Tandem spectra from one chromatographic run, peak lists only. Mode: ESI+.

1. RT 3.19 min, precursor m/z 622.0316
226.894:48 227.995:50 230.909:63 245.938:78 247.930:60 272.928:47 287.946:60 304.216:55 351.988:60 355.067:58 393.471:52 475.992:90 539.228:62 540.013:52 558.015:103 566.490:60 587.596:67 622.026:999

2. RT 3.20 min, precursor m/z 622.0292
125.997:56 155.013:53 228.969:44 265.942:82 289.938:44 290.935:46 393.969:44 403.900:58 407.124:55 456.415:50 465.186:48 477.977:56 492.753:46 539.976:46 543.454:50 562.491:70 588.840:58 622.029:999

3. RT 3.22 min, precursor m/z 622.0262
170.121:58 245.941:67 250.864:62 265.953:93 290.923:82 307.958:60 329.950:60 376.052:56 388.060:58 413.985:54 456.162:58 482.816:54 495.527:75 539.996:91 551.475:63 557.889:65 558.008:106 622.026:999

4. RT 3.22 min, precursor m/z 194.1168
84.079:118 111.040:158 128.985:199 135.042:321 162.005:122 170.958:86 172.999:86 174.990:118 183.013:108 190.961:118 194.116:999

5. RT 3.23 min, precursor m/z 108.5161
86.007:140 87.003:644 96.009:260 97.512:35 98.512:999

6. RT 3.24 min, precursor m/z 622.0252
176.132:46 212.884:49 243.945:49 258.986:46 287.942:56 295.029:58 331.952:74 359.036:40 415.970:46 420.840:46 437.134:49 448.441:47 455.989:67 475.982:46 540.004:146 558.026:109 598.341:46 622.027:999

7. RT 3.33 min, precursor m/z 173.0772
80.991:88 130.039:109 131.927:113 133.926:56 142.083:144 149.939:229 150.013:619 150.039:148 150.069:123 155.975:42 173.077:999

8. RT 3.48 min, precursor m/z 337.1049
119.087:68 135.073:109 178.976:68 201.051:71 203.088:126 208.928:71 253.928:71 262.923:92 272.969:68 280.935:82 290.971:92 313.212:78 317.242:75 318.689:68 331.213:139 335.211:180 335.253:71 337.103:999

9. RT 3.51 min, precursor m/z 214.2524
125.983:157 128.992:130 130.907:111 132.887:120 148.974:125 149.941:153 152.937:79 162.006:245 167.952:171 169.949:116 170.015:106 172.958:88 174.959:148 192.969:106 202.950:69 203.023:92 214.248:999

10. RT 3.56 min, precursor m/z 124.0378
106.064:125 117.954:86 124.038:999

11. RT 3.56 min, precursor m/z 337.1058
119.063:127 172.977:53 202.954:83 209.031:61 232.928:70 243.100:166 254.931:158 267.957:118 279.242:70 290.901:101 292.998:123 307.145:75 311.968:114 316.002:61 316.879:75 317.166:79 327.952:127 337.105:999

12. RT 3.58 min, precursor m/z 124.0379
80.048:41 84.959:33 99.021:59 113.959:42 115.026:57 124.040:999

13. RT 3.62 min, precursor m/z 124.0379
80.047:30 124.037:999

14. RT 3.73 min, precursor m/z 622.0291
139.111:49 290.930:52 306.806:49 331.953:108 349.108:47 350.952:54 354.947:58 356.854:52 368.838:67 379.663:52 413.978:125 475.973:54 478.772:56 486.887:45 557.997:49 600.905:51 617.284:51 622.029:999

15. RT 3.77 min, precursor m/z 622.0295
249.937:53 269.080:51 273.009:63 300.898:61 310.992:51 329.862:53 331.967:69 341.894:57 393.974:59 418.854:59 455.987:67 462.934:59 485.918:59 494.030:53 540.002:69 559.318:69 572.780:63 622.031:999

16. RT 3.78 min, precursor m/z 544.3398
125.000:23 184.073:999 185.075:65 210.935:24 277.884:22 353.984:23 361.275:43 436.017:30 493.083:22 498.502:66 498.999:51 507.498:214 507.997:48 509.508:38 510.003:111 518.995:45 542.331:52 544.343:824

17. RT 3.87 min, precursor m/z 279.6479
104.108:645 112.990:404 133.063:341 145.031:291 154.942:430 158.046:594 163.010:468 167.021:379 183.977:404 184.072:999 201.044:278 210.968:303 219.064:278 227.017:316 236.958:417 256.220:291 263.240:303 271.141:556

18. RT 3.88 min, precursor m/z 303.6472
86.096:745 97.104:477 104.106:999 138.986:343 140.037:507 171.031:373 174.984:402 184.075:581 192.994:343 210.965:373 216.989:328 227.063:343 240.102:611 254.944:373 255.995:402 264.076:507 266.105:388 284.991:402

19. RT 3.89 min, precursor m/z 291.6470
86.095:820 104.105:262 130.998:274 133.086:262 136.931:274 151.074:405 180.956:297 184.075:999 195.039:250 218.864:262 228.994:274 239.127:297 240.073:428 241.003:309 247.093:345 254.949:464 262.035:321 278.012:416

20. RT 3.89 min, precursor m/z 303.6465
91.058:999 104.109:552 124.997:657 170.059:736 184.074:868 203.017:473 208.897:605 212.236:447 213.083:631 221.072:657 223.046:605 237.080:394 245.078:920 252.855:841 254.976:526 264.013:999 281.000:894 297.849:447

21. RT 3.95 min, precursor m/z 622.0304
134.922:42 168.001:40 218.983:53 223.014:39 247.939:49 252.930:52 264.935:42 268.922:52 316.334:45 327.187:39 344.903:49 368.895:47 378.884:45 397.785:40 475.997:102 565.027:40 575.009:81 622.028:999

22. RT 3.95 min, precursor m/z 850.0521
206.935:76 268.974:73 309.155:79 317.020:73 452.937:76 509.878:73 563.961:79 583.978:73 604.800:89 646.741:87 675.979:208 707.699:81 748.295:81 774.904:95 808.010:999 808.842:89 808.995:265 850.062:441

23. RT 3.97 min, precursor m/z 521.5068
131.108:166 146.986:395 184.073:687 248.909:166 313.270:166 314.276:205 362.877:166 395.484:331 438.006:156 442.978:239 459.224:161 473.000:156 482.067:175 498.489:175 498.569:234 507.498:648 518.321:999 519.324:307

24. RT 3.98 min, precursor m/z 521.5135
104.103:203 146.981:562 168.983:149 184.070:203 230.951:126 313.269:180 340.653:144 355.986:180 395.144:130 433.250:149 456.064:171 459.245:216 459.861:171 498.479:153 498.971:144 507.491:297 518.323:999 519.330:279

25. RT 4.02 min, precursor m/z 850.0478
207.951:81 277.011:81 294.989:87 319.937:177 383.158:96 385.971:110 413.940:93 493.181:84 518.048:81 655.545:87 675.988:99 691.091:84 710.556:113 767.832:96 807.868:119 808.004:999 809.010:200 819.902:90

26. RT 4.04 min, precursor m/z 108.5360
77.998:347 80.047:263 87.005:442 88.022:337 90.903:179 96.009:999

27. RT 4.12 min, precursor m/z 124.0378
84.957:120 113.965:87 122.014:75 124.039:999

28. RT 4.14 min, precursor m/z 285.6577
80.946:299 95.084:287 113.061:333 131.007:379 167.043:276 168.174:390 180.951:287 184.072:999 192.958:253 198.966:253 216.978:368 243.180:379 251.978:413 265.093:264 276.742:310 276.831:218 277.109:425 277.154:448

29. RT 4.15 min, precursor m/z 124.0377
84.968:119 113.961:47 114.966:98 124.040:999

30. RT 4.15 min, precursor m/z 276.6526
107.070:675 117.046:783 164.974:756 167.042:594 182.886:567 184.074:621 193.978:594 194.947:702 198.957:540 205.031:810 211.983:540 228.985:837 253.966:432 256.002:486 267.848:702 268.144:621 268.306:594 271.030:999

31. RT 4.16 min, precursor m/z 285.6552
130.987:666 136.009:583 153.130:555 156.017:583 170.929:638 184.028:583 184.067:666 205.241:943 216.975:527 218.976:943 242.991:943 244.265:583 248.922:611 262.997:721 269.213:999 271.986:833 273.004:611 277.278:971

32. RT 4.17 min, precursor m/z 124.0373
84.960:48 116.975:109 124.037:999

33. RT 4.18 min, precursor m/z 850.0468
84.044:45 152.895:52 255.117:48 305.200:48 401.219:45 425.239:53 454.926:70 491.977:67 518.344:58 520.521:60 564.986:53 639.071:57 744.293:55 803.168:46 808.001:999 809.005:282 810.004:89 850.045:383

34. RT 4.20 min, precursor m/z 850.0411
86.101:60 127.043:57 245.939:79 270.810:60 319.931:55 333.110:60 513.066:51 532.755:62 563.965:81 565.508:60 655.966:59 746.966:60 807.555:71 807.913:55 808.001:999 808.991:169 845.680:73 850.049:194

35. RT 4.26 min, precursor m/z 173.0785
84.959:80 132.004:168 139.991:120 149.939:252 150.012:639 151.942:116 158.011:112 167.950:212 173.078:999

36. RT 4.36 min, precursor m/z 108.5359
87.004:61 96.008:135 98.512:999 105.536:165

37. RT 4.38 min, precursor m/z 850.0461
104.107:123 192.103:60 201.081:49 345.122:52 352.653:75 371.989:50 380.024:57 451.972:60 639.437:47 655.967:63 675.983:58 683.041:52 693.986:66 784.391:47 808.002:999 809.015:86 810.032:78 850.046:300

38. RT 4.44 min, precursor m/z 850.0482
159.093:73 245.931:96 303.031:84 317.942:105 350.318:71 360.173:71 563.957:98 583.962:118 627.898:82 666.620:91 675.984:89 702.878:91 759.755:73 801.087:91 807.423:75 808.007:999 809.006:269 850.038:244

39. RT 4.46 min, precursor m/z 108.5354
86.502:41 86.996:47 96.012:181 97.514:192 98.013:43 98.511:999

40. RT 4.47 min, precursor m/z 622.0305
134.941:49 228.911:57 229.920:51 236.007:74 240.945:55 245.051:55 285.935:49 295.926:64 316.920:55 333.949:104 365.142:55 374.911:60 455.918:55 470.883:55 525.275:64 540.007:81 558.013:79 622.027:999

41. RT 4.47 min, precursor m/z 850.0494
171.108:68 231.096:62 245.939:60 323.244:75 330.107:64 335.002:62 365.233:79 468.247:62 488.923:62 583.983:81 667.103:62 675.975:113 807.919:68 808.001:999 809.001:150 821.575:92 824.556:62 850.047:208

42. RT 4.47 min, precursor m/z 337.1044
128.028:91 156.083:91 187.112:72 190.967:117 200.926:95 204.934:64 246.999:91 274.941:68 290.862:79 303.963:106 309.922:98 317.128:64 329.041:98 331.215:140 333.144:91 335.149:76 335.279:83 337.101:999

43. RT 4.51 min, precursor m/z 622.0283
104.111:107 125.101:107 234.926:84 245.930:73 264.967:98 292.904:76 351.958:84 361.232:73 393.964:189 405.377:96 455.982:98 508.403:73 519.655:79 539.994:115 540.026:144 558.018:84 601.936:84 622.030:999

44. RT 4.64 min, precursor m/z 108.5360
87.001:414 96.009:999 97.874:244 99.004:340

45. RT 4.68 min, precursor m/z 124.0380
86.015:42 113.944:35 124.039:999

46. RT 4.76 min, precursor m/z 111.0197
79.001:205 86.985:205 87.004:999 87.991:173 88.002:150 88.030:370 95.995:456 96.011:614 97.010:236 97.027:826 98.007:621 98.980:283 99.014:590 100.014:189 105.015:543 106.013:967 108.019:212 109.020:220

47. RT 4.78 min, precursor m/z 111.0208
79.967:152 87.000:220 88.005:271 88.023:220 96.010:999 97.010:220 99.014:542 106.017:220 107.018:279 108.013:169

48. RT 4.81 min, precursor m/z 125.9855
84.959:999 102.974:75 107.019:102 109.022:105 109.081:88 110.970:51 111.014:146 115.020:105 120.988:81

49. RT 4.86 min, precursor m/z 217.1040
80.948:84 92.948:87 133.929:133 134.879:76 135.013:84 135.925:87 151.941:76 155.047:99 158.153:76 170.907:76 171.986:118 175.995:125 183.014:80 192.973:118 193.008:224 193.923:129 202.895:103 217.104:999

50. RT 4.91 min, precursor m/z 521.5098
88.035:34 155.006:60 184.073:999 185.073:52 308.298:34 318.812:34 341.307:170 354.305:49 356.103:37 390.252:48 395.363:36 415.014:33 420.022:34 454.912:34 498.490:93 501.006:38 507.494:55 516.483:42

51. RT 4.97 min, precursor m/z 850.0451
196.939:65 217.050:57 229.021:86 234.962:50 236.959:80 342.317:61 411.938:57 416.906:55 417.880:50 560.849:52 563.956:118 635.974:75 675.981:155 676.177:99 808.005:999 809.002:151 834.720:50 850.040:63

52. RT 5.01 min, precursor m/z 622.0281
184.072:128 185.095:118 246.909:98 248.985:134 287.950:144 289.945:95 309.940:102 332.940:144 411.987:98 413.017:98 413.972:144 495.020:102 529.121:111 557.588:111 557.987:170 581.171:95 590.504:115 622.026:999

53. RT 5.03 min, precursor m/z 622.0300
186.971:63 225.026:68 269.942:70 287.944:79 309.942:109 323.024:65 450.852:77 455.851:70 464.848:70 475.997:135 476.362:70 541.008:79 564.970:65 566.011:79 569.824:65 619.372:77 619.434:105 622.033:999

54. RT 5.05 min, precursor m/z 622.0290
199.942:47 210.916:45 228.977:47 246.004:48 263.943:42 272.000:42 311.966:48 331.955:62 340.967:47 462.180:45 470.759:47 479.329:43 505.578:48 530.971:47 533.456:59 619.361:114 620.360:52 622.027:999

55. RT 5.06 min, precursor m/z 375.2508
135.003:65 149.013:50 159.039:47 178.898:65 193.074:41 216.975:78 224.034:50 274.931:41 281.145:52 284.273:56 285.121:43 295.111:63 310.794:106 331.807:47 337.206:47 341.952:65 364.055:63 375.249:999

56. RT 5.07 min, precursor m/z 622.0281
105.035:43 204.961:49 228.912:43 232.921:54 246.953:52 248.986:52 330.356:61 357.005:74 434.972:45 441.003:54 458.864:45 539.994:56 542.010:52 558.003:101 560.272:61 579.334:63 579.613:81 622.029:999

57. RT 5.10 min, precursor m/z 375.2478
136.064:100 162.947:120 172.139:86 184.074:86 194.091:56 250.001:110 278.116:90 286.834:100 305.091:53 307.058:60 316.883:53 328.120:100 328.679:66 331.211:63 332.959:56 349.861:93 361.272:103 375.252:999

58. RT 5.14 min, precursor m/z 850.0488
104.104:111 105.107:100 110.056:66 207.102:66 224.912:77 233.139:68 237.959:70 267.944:72 297.152:84 359.956:79 655.962:77 659.940:63 807.865:66 808.004:999 808.999:220 809.936:75 818.804:68 850.048:233

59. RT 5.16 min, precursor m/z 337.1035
127.022:83 139.034:124 172.957:116 204.909:112 239.998:91 249.006:133 268.980:162 294.125:79 294.988:104 295.196:116 296.018:83 300.221:108 303.902:133 313.066:145 315.018:124 326.905:162 335.224:108 337.106:999

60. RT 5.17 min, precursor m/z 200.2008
80.947:111 156.977:47 172.956:58 176.970:55 177.959:122 178.077:84 178.977:55 183.983:61 186.111:79 194.008:102 195.196:32 200.203:999

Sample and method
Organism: Mus musculus
MS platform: Bruker impact HD (Q-TOF)
Time: embryonic day 17.5
Project: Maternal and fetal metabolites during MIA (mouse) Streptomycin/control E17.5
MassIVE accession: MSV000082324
